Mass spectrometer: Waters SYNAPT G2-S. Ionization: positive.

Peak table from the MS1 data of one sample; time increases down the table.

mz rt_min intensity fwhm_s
379.277 21.80 2.1e2 4
447.282 21.80 3.0e2 2
1137.494 21.80 2.3e2 2
577.304 21.80 2.2e2 3
425.318 21.80 2.1e2 2
453.437 21.80 2.1e2 3
536.243 21.82 2.2e2 2
425.300 21.82 4.1e2 5
483.364 21.82 3.0e2 7
429.235 21.82 2.8e2 7
127.074 21.82 2.3e2 2
1136.995 21.82 4.6e2 2
788.543 21.82 4.0e2 6
846.632 21.82 3.5e2 4
464.353 21.82 3.2e2 3
569.293 21.82 2.8e2 8
81.070 21.82 2.5e2 6
270.099 21.82 2.2e2 1
552.290 21.82 2.2e2 5
722.536 21.82 2.2e2 3
441.369 21.83 3.8e2 4
497.416 21.83 2.6e2 7
479.385 21.83 2.2e2 2
740.631 21.84 3.3e2 2
337.269 21.84 3.2e2 4
665.507 21.84 3.4e2 2
250.175 21.84 3.3e2 4
672.518 21.84 2.5e2 2
135.116 21.84 2.5e2 12
497.331 21.84 2.4e2 4
145.100 21.84 2.3e2 2
191.141 21.84 3.5e2 4
428.278 21.84 3.1e2 2
654.502 21.84 3.1e2 3
537.345 21.84 2.9e2 8
338.280 21.84 2.6e2 4
221.173 21.84 2.2e2 2
448.296 21.84 2.2e2 3
193.156 21.84 2.2e2 5
231.206 21.84 2.2e2 1
